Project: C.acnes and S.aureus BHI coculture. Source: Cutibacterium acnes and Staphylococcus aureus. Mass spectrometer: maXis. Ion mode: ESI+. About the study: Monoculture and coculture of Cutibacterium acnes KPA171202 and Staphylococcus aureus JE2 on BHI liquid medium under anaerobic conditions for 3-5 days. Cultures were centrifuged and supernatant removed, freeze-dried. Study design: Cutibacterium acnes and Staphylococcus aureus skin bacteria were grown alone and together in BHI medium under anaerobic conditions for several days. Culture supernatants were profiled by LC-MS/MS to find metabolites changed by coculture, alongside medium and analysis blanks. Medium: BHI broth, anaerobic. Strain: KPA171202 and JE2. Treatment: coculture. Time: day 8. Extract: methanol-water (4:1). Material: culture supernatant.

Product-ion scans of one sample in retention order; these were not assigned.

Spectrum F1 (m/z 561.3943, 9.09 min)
        m/z  intensidad
   118.0870          68
   206.1117          62
   229.1426          77
   282.2771         146
   299.3042          67
   309.3199          78
   310.3120         180
   316.1500          81
   326.1701          66
   393.2011          65
   503.2449          63
   559.4747          83
   559.5145         122
   561.3925        1000

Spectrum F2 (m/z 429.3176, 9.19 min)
        m/z  intensidad
   111.0423          34
   137.0704          53
   142.1270          27
   146.0572          29
   155.0177          44
   171.0152         256
   172.0093          26
   182.1329          28
   249.1603          33
   261.1225          30
   311.2964          40
   385.1782          27
   387.1915          46
   429.3191        1000

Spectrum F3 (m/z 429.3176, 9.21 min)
        m/z  intensidad
   109.1027          20
   112.0745          21
   137.0744          31
   155.0161          34
   171.0137         119
   173.0119          30
   182.1297          44
   203.1936          19
   339.9772          21
   346.2087          21
   368.2600          21
   387.1973          69
   427.3218          22
   429.3182        1000

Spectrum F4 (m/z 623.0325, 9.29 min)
        m/z  intensidad
   289.9432          69
   331.9526         129
   351.9608          80
   393.9695         215
   413.9767         161
   415.9720         138
   455.9875         195
   457.9830          67
   475.9941         253
   477.9892         408
   540.0057        1000
   541.0087         133
   558.0164         336
   623.0315         998

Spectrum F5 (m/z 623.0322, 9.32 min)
        m/z  intensidad
   289.9433          62
   331.9547         122
   351.9599          92
   393.9702         219
   413.9775         126
   415.9712         136
   455.9883         181
   457.9859          54
   475.9940         223
   477.9893         381
   540.0060        1000
   541.0093         124
   558.0171         317
   623.0315         960

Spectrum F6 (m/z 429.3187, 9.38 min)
        m/z  intensidad
    97.1022          66
   109.0338          63
   119.0879          66
   129.0999          74
   137.0697          76
   147.1180          63
   153.0016         143
   155.0166          80
   171.0104         212
   182.1276          87
   284.1241          86
   324.3188          99
   387.1893         102
   429.3159        1000

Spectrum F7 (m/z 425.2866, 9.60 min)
        m/z  intensidad
   153.0040          39
   158.0798          28
   171.0177         106
   205.1172          35
   223.1255          30
   234.1107          36
   256.1220          29
   278.1238          32
   324.3228          61
   362.1696          33
   365.0950          42
   379.2175          30
   380.2057          35
   425.2864        1000

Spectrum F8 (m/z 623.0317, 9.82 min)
        m/z  intensidad
   289.9436          61
   331.9548         113
   351.9604          84
   393.9702         219
   413.9765         155
   415.9720         130
   455.9870         204
   457.9835          58
   475.9936         237
   477.9899         387
   540.0061        1000
   541.0092         120
   558.0170         335
   623.0312         953

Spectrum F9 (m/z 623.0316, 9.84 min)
        m/z  intensidad
   289.9422          63
   331.9540         111
   351.9617          92
   393.9713         210
   413.9756         135
   415.9713         127
   455.9881         177
   457.9821          66
   475.9931         220
   477.9887         378
   540.0061        1000
   541.0079         121
   558.0162         339
   623.0308         982

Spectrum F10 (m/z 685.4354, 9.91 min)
        m/z  intensidad
   166.9687          12
   205.1251          11
   223.1132          12
   279.1230          27
   353.2679          72
   354.2713          40
   355.2629          18
   402.1186          11
   440.2051          16
   496.2673          22
   552.3394          16
   553.3416          30
   609.3888          17
   685.4366        1000

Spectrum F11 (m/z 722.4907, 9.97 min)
        m/z  intensidad
   439.2033         154
   495.2643         834
   496.2687         257
   551.3275         766
   552.3314         235
   607.3926         576
   608.3956         263
   609.4025          46
   663.4562         292
   664.4563         138
   665.4678          51
   685.4332        1000
   686.4413          81

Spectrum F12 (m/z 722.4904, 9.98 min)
        m/z  intensidad
   439.2061         210
   440.2014          63
   495.2659         991
   496.2701         287
   551.3277         883
   552.3367         415
   553.3323          62
   607.3901         797
   608.3960         326
   609.3994          67
   663.4552         314
   664.4561         130
   685.4365        1000
   686.4390          52

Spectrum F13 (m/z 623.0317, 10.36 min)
        m/z  intensidad
   289.9411          65
   331.9539         135
   351.9602         102
   393.9703         260
   413.9763         151
   415.9713         189
   455.9882         211
   457.9839          74
   475.9938         260
   477.9893         399
   540.0064        1000
   541.0095         125
   558.0162         374
   623.0317         887

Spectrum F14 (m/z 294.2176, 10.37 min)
        m/z  intensidad
   125.0685         297
   137.0696         275
   191.0795          70
   193.1344         151
   221.1649         315
   222.1688          86
   222.2219         107
   237.1137         112
   247.1459         419
   248.1465         204
   249.1579        1000
   250.1634         189
   254.1399          86
   294.2169         505

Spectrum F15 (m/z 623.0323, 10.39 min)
        m/z  intensidad
   287.9474          61
   289.9444          59
   331.9536         119
   351.9605          90
   393.9704         225
   413.9760         195
   415.9724         155
   455.9878         210
   475.9945         210
   477.9898         372
   540.0057        1000
   541.0087         104
   558.0175         356
   623.0327         917

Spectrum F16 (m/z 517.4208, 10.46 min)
        m/z  intensidad
   129.1001          68
   132.1018         376
   151.1049          49
   197.1047          44
   209.1780          64
   228.1937          53
   294.1174          45
   439.1906          45
   515.3927        1000

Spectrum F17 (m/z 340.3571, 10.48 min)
        m/z  intensidad
    97.0995          72
   103.0981          43
   109.1017          66
   121.1002          62
   123.1161          51
   136.0577          50
   142.1237          50
   172.1701          60
   227.0940          49
   293.0889          52
   294.1709         108
   296.3243          69
   338.2850         109
   340.3584        1000

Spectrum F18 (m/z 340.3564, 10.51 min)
        m/z  intensidad
   107.0723          65
   123.0809          76
   124.0709          64
   133.1020         122
   134.0712          71
   134.0931         141
   165.1007          63
   186.1871          71
   234.1582          63
   294.1698         107
   296.1931          80
   338.2833         514
   338.3562         143
   340.3578        1000

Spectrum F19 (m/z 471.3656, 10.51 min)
        m/z  intensidad
   109.1018          69
   145.0804          56
   184.1097          52
   229.0533          53
   246.1688          54
   270.0901          53
   279.1292          53
   293.1717          56
   471.3668        1000

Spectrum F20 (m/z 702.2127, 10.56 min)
        m/z  intensidad
   167.0558         117
   223.0636         564
   225.0424         271
   281.0512         122
   285.0087         360
   299.0624         689
   355.0713        1000
   356.0697         402
   357.0682         168
   359.0269         650
   360.0273         189
   371.0998         281
   373.0819         136
   429.0866         246

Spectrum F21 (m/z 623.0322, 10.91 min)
        m/z  intensidad
   289.9432          73
   331.9552         126
   351.9602          95
   393.9693         221
   413.9772         157
   415.9731         155
   455.9863         166
   457.9858          65
   475.9954         235
   477.9891         384
   540.0053        1000
   541.0083         106
   558.0181         421
   623.0325         926

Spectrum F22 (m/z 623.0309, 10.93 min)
        m/z  intensidad
   331.9538         119
   351.9604         111
   393.9703         291
   413.9770         148
   415.9727         178
   455.9841         249
   457.9819          69
   475.9941         242
   477.9885         454
   478.9877          81
   540.0052        1000
   541.0087         138
   558.0148         407
   623.0299         948

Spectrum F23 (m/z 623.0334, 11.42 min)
        m/z  intensidad
   289.9438         103
   331.9539         112
   351.9595          81
   393.9720         280
   413.9781         215
   415.9733         176
   455.9908         157
   457.9847          73
   475.9932         284
   477.9873         446
   540.0065        1000
   541.0068         161
   558.0172         365
   623.0319         979

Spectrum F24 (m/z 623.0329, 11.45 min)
        m/z  intensidad
   289.9423         113
   331.9535         175
   373.9598          96
   393.9684         391
   413.9762         215
   415.9738         161
   455.9836         193
   457.9864         112
   475.9962         268
   477.9892         441
   540.0077        1000
   541.0101         247
   558.0185         417
   623.0334         907

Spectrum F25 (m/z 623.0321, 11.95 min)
        m/z  intensidad
   288.9343          85
   331.9509         143
   351.9554          87
   393.9704         256
   413.9781         201
   415.9745         115
   455.9810         157
   475.9939         138
   477.9898         459
   540.0074         941
   540.9951          91
   542.0079         110
   558.0171         422
   623.0336        1000

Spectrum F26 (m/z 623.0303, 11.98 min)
        m/z  intensidad
   204.9732         116
   289.9428         100
   331.9536          98
   393.9768         285
   413.9750         170
   415.9747         197
   455.9977         212
   457.9810         122
   475.9966         342
   477.9943         399
   540.0065         994
   541.0156         127
   558.0162         407
   623.0298        1000

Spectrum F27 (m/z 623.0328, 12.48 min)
        m/z  intensidad
   289.9485          85
   331.9575         156
   353.9555          81
   393.9710         129
   413.9788         125
   415.9661         102
   455.9834         167
   457.9754         116
   475.9872         198
   477.9875         323
   540.0081        1000
   541.0339          67
   558.0148         312
   623.0313         630

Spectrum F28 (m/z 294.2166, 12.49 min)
        m/z  intensidad
    97.1004          64
   109.0379          64
   125.0688         319
   134.0950          95
   137.0695         183
   191.1136          63
   221.1237          87
   221.1651         440
   247.1474         141
   249.1595        1000
   250.1651          98
   256.1104          58
   292.2005          81
   294.2172         483

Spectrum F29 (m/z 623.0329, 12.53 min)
        m/z  intensidad
   125.9942         109
   289.9414         223
   331.9575         154
   393.9688         281
   413.9715         144
   415.9721         141
   455.9872         311
   475.9948         148
   477.9859         448
   540.0038         744
   558.0149         561
   559.0255         119
   621.4108         120
   623.0334        1000

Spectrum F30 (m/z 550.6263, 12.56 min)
        m/z  intensidad
   133.0995          60
   173.1009          53
   213.0592          68
   223.1250          55
   239.0882          57
   284.9999          57
   550.6257        1000

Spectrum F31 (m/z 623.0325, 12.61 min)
        m/z  intensidad
   269.9367         110
   288.9286         148
   352.9525         131
   354.9374         148
   393.9725         334
   413.9765         211
   455.9839         158
   475.9969         217
   477.9881         485
   540.0101        1000
   541.0132         170
   558.0131         298
   619.4816         165
   623.0310         567

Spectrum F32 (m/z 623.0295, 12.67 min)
        m/z  intensidad
   289.9406         271
   292.9310         208
   329.9609         199
   371.9711         220
   393.9705         352
   413.9708         269
   416.9716         248
   476.0080         252
   477.9857         884
   540.0055        1000
   541.0212         292
   558.0141         462
   619.4971         186
   623.0308         985

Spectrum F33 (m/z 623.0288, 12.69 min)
        m/z  intensidad
   289.9423         145
   331.9547         199
   351.9507         132
   393.9702         252
   413.9557         145
   455.9865         436
   457.9710         121
   475.9914         228
   477.9869         422
   540.0032        1000
   541.0206         139
   558.0085         241
   619.4924         184
   623.0295         760

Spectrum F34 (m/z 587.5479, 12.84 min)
        m/z  intensidad
   186.0568          59
   226.0069          73
   467.2226          58
   523.2415          70
   587.5460        1000

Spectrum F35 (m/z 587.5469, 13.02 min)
        m/z  intensidad
   181.0780          51
   211.0886          35
   216.0744          35
   226.0091          67
   247.9962          42
   268.9946          37
   473.1772          35
   544.9999          31
   587.5467        1000

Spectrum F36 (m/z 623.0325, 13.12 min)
        m/z  intensidad
   289.9432          68
   331.9537         104
   351.9563          56
   393.9691         184
   413.9771         124
   415.9720         137
   455.9866         162
   457.9803          74
   475.9941         175
   477.9887         356
   540.0049         967
   541.0072         114
   558.0155         304
   623.0322        1000

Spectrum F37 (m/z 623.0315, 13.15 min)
        m/z  intensidad
   291.9403          61
   331.9559         118
   351.9599          85
   353.9537          63
   393.9709         223
   413.9750         150
   415.9724         118
   455.9884         191
   475.9946         228
   477.9901         436
   540.0067         953
   541.0096         113
   558.0202         360
   623.0328        1000

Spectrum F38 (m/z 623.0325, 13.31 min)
        m/z  intensidad
   289.9440          69
   331.9533         114
   351.9579          88
   393.9702         242
   413.9749         149
   415.9723         142
   455.9863         195
   457.9810          64
   475.9930         257
   477.9892         428
   540.0057        1000
   541.0080         131
   558.0155         341
   623.0325         907

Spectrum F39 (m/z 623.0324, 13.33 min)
        m/z  intensidad
   289.9435          57
   331.9534         111
   351.9598          87
   393.9703         201
   413.9780         142
   415.9726         126
   455.9884         192
   457.9826          56
   475.9937         230
   477.9893         383
   540.0058         978
   541.0107         123
   558.0159         304
   623.0316        1000

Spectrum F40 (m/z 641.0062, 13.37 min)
        m/z  intensidad
   112.0744         148
   154.0251         170
   342.9603         163
   345.4182         177
   363.9911         152
   401.0300         166
   445.7264         192
   447.0410         157
   455.0015         170
   455.5329         237
   556.3005         150
   557.7919         157
   560.5633         203
   602.0244        1000

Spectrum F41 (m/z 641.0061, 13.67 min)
        m/z  intensidad
   466.8910         143
   577.3687         162
   578.1227         195
   582.0120         237
   602.0174        1000
   603.0288         229

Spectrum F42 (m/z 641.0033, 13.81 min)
        m/z  intensidad
   476.9109         221
   530.0163         252
   582.0170         346
   602.0281        1000

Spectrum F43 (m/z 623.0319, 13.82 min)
        m/z  intensidad
   289.9438          65
   331.9538         122
   351.9603          92
   393.9703         216
   413.9774         158
   415.9715         121
   455.9878         191
   457.9835          57
   475.9943         230
   477.9893         415
   540.0057         996
   541.0086         119
   558.0162         357
   623.0325        1000

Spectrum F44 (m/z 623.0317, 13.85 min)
        m/z  intensidad
   289.9442          67
   331.9541         123
   351.9613          88
   393.9710         232
   413.9780         147
   415.9730         135
   455.9885         215
   457.9845          63
   475.9942         232
   477.9900         392
   540.0070        1000
   541.0092         120
   558.0170         347
   623.0330         954

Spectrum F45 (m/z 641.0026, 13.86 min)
        m/z  intensidad
   138.0569         115
   172.0282         104
   201.1261         122
   275.1004         108
   321.9572         116
   336.0099         118
   369.9699         115
   472.3391         147
   602.0195        1000
   622.0234         111

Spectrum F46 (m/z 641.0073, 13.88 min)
        m/z  intensidad
   152.0589         178
   156.0739         160
   242.0701         206
   244.0990         154
   333.9675         143
   415.7439         162
   564.7778         135
   602.0254        1000
   603.0283         259
   637.9768         135
   641.0002         432
